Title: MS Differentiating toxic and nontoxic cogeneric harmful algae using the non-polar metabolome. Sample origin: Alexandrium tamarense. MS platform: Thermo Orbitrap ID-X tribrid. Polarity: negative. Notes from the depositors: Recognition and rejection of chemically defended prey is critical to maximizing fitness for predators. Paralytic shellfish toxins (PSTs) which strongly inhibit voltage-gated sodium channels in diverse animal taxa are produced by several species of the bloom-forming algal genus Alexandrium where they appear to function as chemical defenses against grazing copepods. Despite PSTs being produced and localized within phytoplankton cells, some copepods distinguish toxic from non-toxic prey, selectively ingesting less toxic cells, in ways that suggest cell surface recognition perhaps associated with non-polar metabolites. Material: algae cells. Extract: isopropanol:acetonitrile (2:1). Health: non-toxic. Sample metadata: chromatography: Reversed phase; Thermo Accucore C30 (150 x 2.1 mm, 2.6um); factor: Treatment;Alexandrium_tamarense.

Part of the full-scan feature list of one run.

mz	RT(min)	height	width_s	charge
1014.552	2.81	1.4e5	2	-
947.578	2.81	1.1e5	4	-
1665.959	2.81	1.1e5	2	-
694.490	2.81	9.9e4	3	-
355.019	2.81	9.7e4	4	-
682.526	2.82	2.7e5	4	1
666.495	2.82	2.6e5	4	-
850.548	2.82	1.9e5	3	1
299.099	2.82	1.6e5	6	-
1013.549	2.82	1.4e5	3	-
913.584	2.82	1.2e5	3	-
838.548	2.82	9.9e4	2	-
487.020	2.82	9.7e4	2	-
825.470	2.82	9.4e4	4	-
373.011	2.82	8.2e4	2	-
345.104	2.82	7.5e4	3	-
308.998	2.82	7.5e4	2	-
1770.026	2.83	4.4e5	6	1
855.595	2.83	3.7e5	3	1
702.480	2.83	2.5e5	4	1
667.422	2.83	1.8e5	3	-
915.598	2.83	1.5e5	3	-
637.432	2.83	1.1e5	3	-
293.176	2.83	9.4e4	3	-
715.418	2.84	4.8e5	3	1
869.467	2.84	1.9e5	2	-
869.612	2.84	1.5e5	2	-
1631.029	2.84	1.3e5	4	-
853.580	2.84	9.8e4	3	-
848.525	2.84	9.4e4	3	-
698.410	2.85	1.2e5	13	-
931.689	2.85	4.6e5	3	1
1916.122	2.85	2.7e5	5	1
673.469	2.85	1.0e5	4	-
957.558	2.86	4.6e5	4	1
173.435	2.86	4.3e5	6	-
806.916	2.86	4.2e5	3	-
1962.130	2.86	4.2e5	4	1
820.123	2.86	3.7e5	4	-
788.486	2.86	2.8e5	4	-
275.202	2.86	2.8e5	4	-
925.463	2.86	2.5e5	6	-
641.417	2.86	2.3e5	3	-
1571.934	2.86	2.2e5	5	1
821.138	2.86	2.1e5	3	-
807.908	2.86	1.8e5	4	-
728.457	2.86	1.7e5	4	-
505.333	2.86	1.4e5	6	-
724.501	2.86	8.5e4	6	-
1535.957	2.87	4.2e5	4	1
723.436	2.87	3.0e5	3	-
826.374	2.87	2.2e5	3	-
727.454	2.87	2.1e5	4	-
203.497	2.87	1.8e5	6	-
958.548	2.87	1.5e5	3	-
1117.542	2.87	1.2e5	6	-
1649.948	2.87	1.1e5	6	-
1850.976	2.87	1.1e5	4	-
911.499	2.88	5.0e5	4	1
839.564	2.88	2.2e5	4	1
800.884	2.88	2.0e5	4	-
945.480	2.88	1.4e5	6	-
993.536	2.89	4.0e5	7	1
1726.042	2.89	3.3e5	4	1
913.406	2.89	1.4e5	2	-
916.404	2.89	1.4e5	4	-
590.446	2.90	2.1e5	4	-
682.490	2.90	1.7e5	3	-
768.463	2.90	1.7e5	6	-
844.511	2.90	1.6e5	2	-
663.365	2.90	1.6e5	3	-
826.382	2.90	1.5e5	4	-
910.496	2.90	1.3e5	6	-
721.468	2.90	1.0e5	5	-
673.406	2.90	8.5e4	2	-
680.511	2.91	2.8e5	8	1
443.248	2.91	2.6e5	3	-
803.198	2.91	2.5e5	3	-
665.381	2.91	2.3e5	4	-
868.486	2.91	2.3e5	7	-
763.480	2.91	2.0e5	7	1
725.440	2.91	1.6e5	4	-
931.465	2.91	1.6e5	3	-
913.474	2.91	1.5e5	6	-
1265.983	2.91	1.4e5	6	-
783.505	2.91	1.4e5	2	-
489.254	2.91	8.9e4	2	-
795.406	2.91	7.5e4	2	-
1027.564	2.92	4.6e5	4	1
639.447	2.92	3.5e5	3	-
669.437	2.92	2.8e5	3	1
833.484	2.92	2.6e5	2	-
679.396	2.92	2.3e5	4	1
950.601	2.92	2.2e5	3	1
887.498	2.92	2.2e5	6	1
761.487	2.92	2.0e5	4	-
1529.935	2.92	1.6e5	4	1
1162.920	2.92	1.1e5	13	-
1032.546	2.92	9.7e4	4	-
1650.952	2.92	9.2e4	6	-
